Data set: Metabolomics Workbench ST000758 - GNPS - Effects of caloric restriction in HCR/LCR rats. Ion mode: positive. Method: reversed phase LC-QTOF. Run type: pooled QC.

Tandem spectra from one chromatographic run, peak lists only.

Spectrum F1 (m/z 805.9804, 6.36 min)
Ion m/z	rel. int.
184.0735	66.11
185.0766	4.35
747.4932	4.02
758.5718	4.91
784.5841	86.57
785.5864	100.00
786.5864	27.37

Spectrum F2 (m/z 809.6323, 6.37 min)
Ion m/z	rel. int.
125.0003	5.42
184.0738	100.00
185.0768	38.02
806.9850	15.16

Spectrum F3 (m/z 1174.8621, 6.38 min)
Ion m/z	rel. int.
184.0740	10.70
746.5704	12.96
747.5721	5.11
758.5681	40.67
759.5718	12.74
780.5469	5.98
782.5662	17.19
783.5684	8.24
784.5827	100.00
785.5853	19.87
806.5681	15.37
807.5645	8.42
808.5818	29.17
809.5932	5.75
1174.8527	20.29

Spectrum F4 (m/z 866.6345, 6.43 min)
Ion m/z	rel. int.
184.0741	10.17
808.5804	100.00
866.6336	21.92

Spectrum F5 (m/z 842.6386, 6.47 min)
Ion m/z	rel. int.
184.0732	12.07
784.5856	100.00
842.6342	27.17

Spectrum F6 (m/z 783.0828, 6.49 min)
Ion m/z	rel. int.
184.0734	100.00

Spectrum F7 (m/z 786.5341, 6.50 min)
Ion m/z	rel. int.
124.9999	4.36
184.0733	100.00
185.0764	55.17
186.0779	25.35
784.0640	15.74

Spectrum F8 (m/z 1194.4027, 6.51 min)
Ion m/z	rel. int.
184.0732	6.70
784.5840	100.00
785.5879	92.97
786.5903	29.39
808.5834	4.19

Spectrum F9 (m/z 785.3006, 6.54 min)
Ion m/z	rel. int.
125.0005	5.79
184.0738	100.00
185.0768	35.51
783.0632	12.83

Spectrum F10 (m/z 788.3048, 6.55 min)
Ion m/z	rel. int.
184.0736	100.00
185.0774	29.07
186.0783	24.09
187.0817	4.61
605.4914	9.28
729.4805	43.87
766.5738	5.54
772.5838	38.77
773.5885	67.93
774.5918	42.86
775.5944	5.57
784.5858	39.78
785.5859	71.84
786.5896	45.48

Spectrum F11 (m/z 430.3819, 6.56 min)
Ion m/z	rel. int.
121.0649	1.28
136.0856	0.95
137.0921	1.09
164.0835	11.80
165.0907	18.41
166.0966	1.20
191.1016	0.97
205.1314	1.33
290.2145	1.59
430.3783	100.00

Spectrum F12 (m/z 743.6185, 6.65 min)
Ion m/z	rel. int.
184.0742	100.00
185.0768	17.37
602.5223	39.11

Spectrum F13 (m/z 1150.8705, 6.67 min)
Ion m/z	rel. int.
184.0737	7.90
744.5906	18.70
745.5958	20.89
746.5909	14.39
747.5981	4.60
760.5823	100.00
761.5878	25.46
762.5896	12.26
782.5665	12.99
1150.8540	15.12

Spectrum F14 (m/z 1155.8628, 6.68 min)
Ion m/z	rel. int.
184.0737	17.65
744.5841	8.08
745.5947	5.59
757.6214	100.00
758.5791	18.16
758.6215	11.18
760.5850	89.50
761.5833	14.93
762.5956	4.87
768.5908	13.50
769.5953	7.15
782.5642	13.90
783.5703	7.43
784.5850	4.18
790.5699	7.68
792.5970	8.45
1155.8629	29.96

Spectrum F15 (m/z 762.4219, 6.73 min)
Ion m/z	rel. int.
124.9999	4.93
184.0734	100.00
185.0764	56.39
186.0778	27.33
760.1442	13.64

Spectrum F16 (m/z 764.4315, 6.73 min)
Ion m/z	rel. int.
184.0735	100.00
185.0768	46.62
186.0781	48.01
187.0798	10.77
579.5342	78.24
760.5848	9.40
761.5881	9.26
762.5875	11.48

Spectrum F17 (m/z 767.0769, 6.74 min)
Ion m/z	rel. int.
184.0729	100.00
185.0740	4.79
478.3297	4.23
577.5162	8.61
581.5515	4.76
625.5148	28.32
626.5187	22.38
756.5842	5.33
757.6168	9.06
760.5790	16.55
767.0786	5.68

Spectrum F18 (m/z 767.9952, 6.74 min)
Ion m/z	rel. int.
184.0731	100.00
627.5320	8.43
757.6218	9.00
758.5670	35.67
760.5829	42.09
761.5845	7.66

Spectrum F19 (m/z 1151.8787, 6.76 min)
Ion m/z	rel. int.
184.0733	8.24
748.5897	5.00
760.5855	100.00
761.5868	80.32
762.5898	4.69
782.5698	52.49
783.5789	23.73
783.6409	4.91
784.5621	5.24

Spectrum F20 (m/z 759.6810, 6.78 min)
Ion m/z	rel. int.
184.0737	100.00
185.0763	15.63

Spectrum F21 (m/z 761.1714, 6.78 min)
Ion m/z	rel. int.
125.0010	4.79
184.0742	100.00
185.0770	11.76

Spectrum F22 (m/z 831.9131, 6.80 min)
Ion m/z	rel. int.
184.0741	42.90
810.5992	92.19
811.6027	100.00
812.6062	20.90

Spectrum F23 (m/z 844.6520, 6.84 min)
Ion m/z	rel. int.
184.0732	14.67
786.5992	100.00

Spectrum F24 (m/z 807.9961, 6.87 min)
Ion m/z	rel. int.
184.0740	41.89
185.0767	5.02
786.6014	88.87
787.6051	100.00
788.6075	27.39

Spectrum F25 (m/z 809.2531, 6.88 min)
Ion m/z	rel. int.
184.0738	100.00
626.5225	4.78
750.5126	6.71
786.6024	10.61
787.6039	21.72
788.6097	25.03
789.6107	15.92
790.6098	4.69

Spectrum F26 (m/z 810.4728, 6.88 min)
Ion m/z	rel. int.
86.0982	4.11
125.0005	9.01
184.0737	100.00
184.8507	4.82
184.9628	8.02
185.0706	6.48
185.1688	4.35
524.3710	9.18
807.9998	29.19

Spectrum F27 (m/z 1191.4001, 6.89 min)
Ion m/z	rel. int.
184.0736	5.80
786.6016	100.00
787.6049	15.62
810.6017	52.25
811.6050	7.92

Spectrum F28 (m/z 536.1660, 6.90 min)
Ion m/z	rel. int.
147.0657	11.10
149.0448	7.81
221.0842	7.58
265.0199	4.29
281.0516	100.00
299.0623	22.79
326.9662	17.44
341.0178	14.33
415.0375	32.59
503.1071	42.70
519.1387	33.18
536.1653	67.77

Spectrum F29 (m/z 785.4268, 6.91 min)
Ion m/z	rel. int.
184.0732	100.00
185.0768	12.31

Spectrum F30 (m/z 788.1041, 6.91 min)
Ion m/z	rel. int.
125.0002	8.16
184.0731	100.00
185.0760	33.32
785.0734	7.02

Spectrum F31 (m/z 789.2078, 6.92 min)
Ion m/z	rel. int.
184.0735	100.00
185.0762	33.83
186.0779	17.16
774.5975	6.85
786.5959	8.09

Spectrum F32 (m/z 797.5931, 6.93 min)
Ion m/z	rel. int.
184.0735	100.00
185.0762	13.67
608.5673	15.72
625.5156	6.84
749.5048	8.58
786.5977	66.75
787.6041	14.93
788.6066	17.17
789.6080	16.42
790.6148	7.80

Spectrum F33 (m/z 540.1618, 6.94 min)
Ion m/z	rel. int.
147.0633	2.77
148.0673	1.75
149.0462	2.10
149.0639	2.78
151.0445	2.12
223.0714	1.58
223.0843	2.98
281.0516	8.45
282.0521	6.98
283.0468	26.98
284.0483	13.59
285.0477	12.50
299.0677	3.68
300.0608	1.28
301.0603	5.68
302.0598	2.32
303.0549	2.54
326.9623	1.56
327.9714	1.91
328.9646	3.39
329.9620	2.23
330.9623	4.12
343.0129	4.15
344.0158	1.60
345.0123	3.54
361.0299	1.85
417.0362	5.11
418.0351	4.17
419.0348	13.23
507.1057	31.74
523.1357	23.12
540.1644	100.00

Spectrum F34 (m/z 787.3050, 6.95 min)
Ion m/z	rel. int.
125.0003	6.43
184.0734	100.00
185.0762	27.75
785.0807	10.74

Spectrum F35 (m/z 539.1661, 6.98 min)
Ion m/z	rel. int.
147.0677	3.45
148.0669	2.23
149.0471	2.40
149.0636	1.49
150.0477	1.38
151.0473	1.61
221.0763	1.39
222.0839	1.57
224.0834	1.52
225.0648	1.55
266.0219	2.43
281.0522	10.27
282.0513	19.90
283.0497	22.18
284.0508	17.99
298.0847	1.94
299.0615	3.12
300.0610	6.77
301.0620	6.65
302.0647	4.06
327.9624	2.47
327.9736	1.27
328.9667	6.40
329.9642	7.79
342.0201	2.64
343.0169	3.30
344.0157	4.56
358.0741	1.77
362.0228	2.24
416.0383	4.17
417.0392	5.49
418.0368	13.98
505.1018	1.26
506.1061	28.66
522.1390	28.76
539.1656	100.00

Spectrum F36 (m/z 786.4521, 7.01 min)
Ion m/z	rel. int.
125.0002	6.98
184.0736	100.00
524.3705	6.84
784.0732	21.85

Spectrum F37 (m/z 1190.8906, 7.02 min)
Ion m/z	rel. int.
184.0721	10.17
747.5984	4.54
760.5880	4.82
774.5988	25.34
775.6093	13.61
786.6019	100.00
787.6075	49.32
788.5901	5.29
797.6085	4.60
808.5807	26.49
809.5908	12.02
810.5922	11.74
812.6140	25.49
813.6324	9.39
1190.8730	95.90

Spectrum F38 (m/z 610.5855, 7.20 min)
Ion m/z	rel. int.
59.0632	16.60
161.1311	1.30
311.2641	2.01
313.2647	2.02
337.2725	2.09
338.2743	2.49
339.2766	2.52
355.0621	1.93
534.5214	4.74
575.4963	28.61
593.5032	2.78
608.6284	1.69
610.5870	100.00

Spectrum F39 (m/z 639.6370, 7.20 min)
Ion m/z	rel. int.
88.1141	29.66
264.2704	16.15
336.1770	1.66
454.1238	7.70
510.1968	8.16
510.2765	4.08
516.5220	4.10
534.5262	16.70
534.5560	18.79
552.5494	6.37
566.2437	8.59
622.3011	14.65
622.3235	35.23
622.4185	27.03
639.6343	100.00

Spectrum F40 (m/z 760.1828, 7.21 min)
Ion m/z	rel. int.
184.0741	100.00
185.0766	7.29
